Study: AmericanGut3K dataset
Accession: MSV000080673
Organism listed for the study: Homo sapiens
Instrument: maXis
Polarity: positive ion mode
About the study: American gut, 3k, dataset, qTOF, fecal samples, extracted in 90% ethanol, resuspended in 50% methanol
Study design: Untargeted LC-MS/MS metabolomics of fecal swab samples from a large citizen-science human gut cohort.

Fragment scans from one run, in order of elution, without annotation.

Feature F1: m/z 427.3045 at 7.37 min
{"peakList": [[115.9543, 5], [118.9984, 8], [145.0385, 6], [147.0064, 8], [187.1479, 6], [280.9814, 6], [284.8204, 12], [297.3131, 4], [301.1243, 7], [353.3057, 6], [365.0855, 6], [381.3261, 5], [384.7318, 6], [406.0556, 6], [425.2839, 12], [427.3038, 100]]}

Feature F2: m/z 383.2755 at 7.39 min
{"peakList": [[80.9401, 6], [87.0440, 6], [123.1149, 8], [128.1104, 6], [155.1051, 11], [200.8613, 8], [255.1194, 5], [317.8465, 5], [319.3097, 7], [330.6926, 5], [331.6815, 6], [334.1464, 4], [334.7213, 5], [360.3322, 5], [361.0750, 9], [367.2642, 8], [381.1913, 19], [381.3266, 10], [383.2801, 100]]}

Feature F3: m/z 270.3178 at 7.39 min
{"peakList": [[171.1124, 76], [198.8316, 76], [200.1486, 91], [251.1839, 100], [253.1315, 71]]}

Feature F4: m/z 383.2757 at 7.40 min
{"peakList": [[95.0167, 5], [129.0473, 5], [170.1251, 7], [199.1483, 4], [205.1577, 5], [221.2292, 7], [265.1936, 5], [279.2378, 6], [299.8081, 3], [303.1124, 4], [324.3203, 5], [325.1079, 5], [338.2603, 7], [342.0071, 5], [342.8376, 4], [367.3436, 7], [368.3514, 6], [381.1972, 4], [381.3276, 15], [383.2775, 100]]}

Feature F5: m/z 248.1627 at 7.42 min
{"peakList": [[83.0583, 6], [108.0627, 6], [121.1061, 4], [124.0870, 100], [125.0936, 22], [126.1560, 6], [148.0885, 21], [165.1136, 3], [190.1004, 6], [207.1444, 3], [213.0484, 5]]}

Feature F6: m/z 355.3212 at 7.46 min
{"peakList": [[79.0216, 10], [85.0979, 9], [93.0440, 9], [95.0166, 9], [97.0457, 9], [99.0610, 13], [117.0737, 29], [129.0751, 15], [131.0871, 20], [140.1632, 8], [141.0921, 8], [296.2862, 11], [302.0988, 9], [310.3092, 14], [313.2915, 16], [314.2954, 8], [315.8092, 9], [331.3014, 100], [332.3002, 37], [338.3405, 12], [349.3423, 15], [353.2876, 13]]}

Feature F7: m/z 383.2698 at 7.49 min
{"peakList": [[91.0549, 60], [129.0446, 48], [145.1289, 60], [273.2567, 38], [322.0932, 100], [334.8206, 50], [338.3433, 88], [381.3047, 43]]}

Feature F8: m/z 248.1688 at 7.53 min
{"peakList": [[80.9502, 3], [124.0869, 100], [125.0865, 2], [148.0905, 4], [153.1246, 4], [165.1140, 10], [189.1129, 15], [190.9088, 2], [206.1458, 2], [212.1559, 6], [215.1492, 2]]}

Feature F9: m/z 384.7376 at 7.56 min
{"peakList": [[87.0452, 100], [123.0800, 58], [163.0559, 63], [237.1864, 38], [250.9788, 50], [286.8163, 37], [338.3429, 54], [367.2585, 33]]}

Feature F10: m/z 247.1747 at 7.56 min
{"peakList": [[96.0015, 7], [124.0871, 100], [125.0924, 10], [148.0853, 23], [165.1139, 8], [190.1182, 5], [206.1362, 5], [219.1781, 6]]}

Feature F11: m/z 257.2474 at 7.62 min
{"peakList": [[89.0599, 7], [97.1021, 8], [101.0600, 9], [103.0769, 7], [109.0991, 7], [118.0619, 8], [121.0998, 8], [131.1085, 11], [149.1133, 9], [151.1491, 6], [181.1666, 12], [187.1747, 6], [219.2069, 9], [230.2458, 9], [240.1721, 7], [257.2498, 100]]}

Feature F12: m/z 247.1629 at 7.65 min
{"peakList": [[124.0878, 100], [125.0884, 14], [148.0880, 16], [165.1121, 6], [184.8839, 4], [189.1133, 8], [190.1078, 3], [206.1283, 5], [206.1560, 5], [207.1454, 3], [221.1467, 4], [230.1323, 4]]}

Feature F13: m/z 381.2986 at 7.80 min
{"peakList": [[114.0940, 7], [191.9008, 8], [261.8284, 5], [335.2867, 11], [338.3442, 21], [352.3220, 6], [359.3383, 5], [365.2136, 5], [379.1597, 9], [381.3024, 100]]}

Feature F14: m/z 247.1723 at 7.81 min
{"peakList": [[107.0607, 14], [124.0867, 100], [125.0970, 7], [165.1137, 6]]}

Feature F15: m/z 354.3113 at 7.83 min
{"peakList": [[75.0267, 8], [77.0060, 8], [79.0189, 5], [83.0850, 6], [85.1050, 7], [95.0173, 8], [99.0607, 7], [113.0792, 11], [117.0665, 9], [131.0892, 6], [147.0811, 13], [184.1199, 7], [295.2823, 5], [311.1628, 5], [312.2888, 9], [313.2908, 28], [314.2881, 6], [330.1977, 6], [331.3027, 100], [332.3059, 13], [349.3127, 14], [352.7594, 5]]}

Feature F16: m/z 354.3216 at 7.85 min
{"peakList": [[77.0069, 21], [85.0475, 9], [100.0694, 6], [103.0622, 6], [107.0524, 9], [113.0545, 8], [113.0788, 9], [117.0727, 6], [127.0901, 10], [128.9764, 6], [132.0883, 5], [147.0808, 5], [163.1151, 6], [258.2353, 7], [298.9456, 6], [310.3130, 7], [313.2928, 29], [314.2941, 7], [331.2390, 7], [331.3035, 100], [332.3066, 63], [354.3194, 64]]}

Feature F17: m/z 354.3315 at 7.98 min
{"peakList": [[75.0248, 7], [77.0041, 12], [97.1024, 5], [99.0629, 7], [103.0541, 5], [117.0700, 9], [117.9520, 5], [131.0909, 8], [139.1288, 6], [147.0816, 11], [177.1247, 8], [303.2614, 5], [308.9508, 6], [313.2900, 27], [314.2907, 11], [331.3018, 100], [332.2615, 6], [332.3021, 20], [333.3096, 13], [338.3487, 6], [349.3071, 5], [352.3687, 5]]}

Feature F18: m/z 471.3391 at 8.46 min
{"peakList": [[160.9146, 7], [171.0575, 8], [172.0195, 5], [221.0210, 5], [251.0406, 5], [259.0865, 6], [284.8129, 5], [383.2764, 4], [471.3347, 100]]}

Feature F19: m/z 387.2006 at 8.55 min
{"peakList": [[111.0444, 12], [250.9911, 6], [282.2823, 11], [323.8029, 9], [330.1251, 8], [339.3587, 9], [384.2748, 8], [385.2672, 8], [385.3558, 8], [385.4289, 7], [387.2007, 100]]}

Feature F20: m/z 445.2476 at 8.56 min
{"peakList": [[107.9699, 35], [133.0766, 14], [151.1496, 11], [247.0792, 16], [249.1876, 11], [278.1909, 13], [316.0758, 24], [327.9254, 15], [336.2047, 12], [341.1851, 16], [342.7764, 11], [360.0275, 14], [365.3269, 17], [392.0557, 14], [400.2342, 10], [426.4221, 20], [443.1717, 13], [443.3318, 100]]}

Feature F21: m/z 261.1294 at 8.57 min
{"peakList": [[146.9170, 7], [164.0990, 5], [261.1307, 100]]}

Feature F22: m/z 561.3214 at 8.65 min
{"peakList": [[87.0427, 8], [135.0890, 10], [197.0716, 10], [208.8725, 6], [231.0556, 6], [235.1619, 8], [250.1087, 5], [254.1862, 7], [260.1710, 11], [279.9490, 5], [281.3001, 7], [310.3113, 7], [321.1728, 7], [362.8096, 6], [457.2693, 9], [474.0947, 9], [477.9032, 5], [536.8619, 9], [540.6545, 8], [559.3821, 100], [559.5289, 14], [561.3267, 57]]}

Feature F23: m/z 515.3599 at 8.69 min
{"peakList": [[147.1199, 8], [176.1441, 6], [185.9481, 7], [190.9019, 9], [239.2402, 7], [256.2652, 13], [284.2398, 7], [328.8242, 6], [366.7211, 6], [368.3153, 5], [399.2339, 5], [427.2350, 8], [445.4005, 5], [475.1674, 5], [512.3171, 5], [512.4747, 9], [512.5091, 20], [513.1283, 7], [513.2375, 7], [513.4102, 10], [513.5154, 26], [515.3542, 100]]}

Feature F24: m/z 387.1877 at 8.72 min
{"peakList": [[121.1000, 42], [123.0798, 33], [145.0505, 48], [190.9010, 36], [206.1985, 50], [244.0372, 39], [272.0582, 41], [323.2807, 59], [339.3506, 62], [341.1901, 28], [385.2657, 100]]}

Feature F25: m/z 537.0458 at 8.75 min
{"peakList": [[81.0376, 14], [87.0478, 12], [88.0480, 11], [115.0727, 18], [117.0891, 15], [175.1295, 14], [186.1245, 21], [206.1458, 10], [215.1281, 9], [281.2968, 29], [282.2780, 100], [283.2665, 14], [299.3068, 13], [300.3082, 8], [307.0685, 8], [327.3300, 8], [355.3384, 9], [371.1683, 14], [389.2530, 10], [439.2443, 11], [475.3029, 9], [506.3136, 9]]}

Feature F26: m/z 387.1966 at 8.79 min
{"peakList": [[81.0637, 5], [87.0415, 4], [132.0921, 4], [177.1122, 6], [186.1014, 6], [196.8629, 5], [225.0447, 13], [227.2268, 8], [340.1348, 5], [341.1954, 10], [369.4238, 7], [385.2591, 21], [385.2997, 13], [387.2011, 100]]}

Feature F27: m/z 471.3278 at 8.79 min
{"peakList": [[80.9492, 6], [87.0439, 7], [121.0981, 6], [162.8972, 4], [183.0990, 4], [262.8425, 7], [284.8165, 10], [291.2089, 5], [328.8051, 4], [371.2099, 5], [395.0296, 4], [405.3680, 3], [423.3561, 5], [451.3651, 4], [468.9405, 4], [469.3467, 7], [469.4095, 6], [469.4710, 4], [471.3326, 100]]}

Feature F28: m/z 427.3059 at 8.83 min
{"peakList": [[90.9771, 3], [149.1347, 4], [167.0541, 6], [179.1887, 7], [263.0435, 4], [319.2932, 4], [427.3025, 100]]}

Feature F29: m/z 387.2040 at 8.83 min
{"peakList": [[109.1020, 5], [113.0622, 8], [118.0878, 9], [159.1131, 7], [164.1534, 5], [167.9055, 5], [174.1334, 7], [225.0418, 5], [247.8817, 5], [285.1306, 6], [309.1864, 5], [325.0102, 7], [341.1743, 5], [371.2274, 9], [385.2554, 17], [385.2965, 6], [387.1999, 100]]}

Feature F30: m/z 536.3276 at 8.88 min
{"peakList": [[181.1028, 12], [198.1618, 12], [202.0774, 11], [223.0718, 12], [253.0446, 11], [281.2972, 35], [282.2784, 100], [283.2964, 22], [284.8115, 10], [299.3056, 24], [300.3026, 27], [309.1049, 15], [338.0758, 12], [357.0140, 10], [365.1671, 28], [421.2405, 25], [422.2258, 24], [477.2912, 55], [478.3047, 13], [488.9729, 13], [497.2628, 10], [510.1988, 11]]}
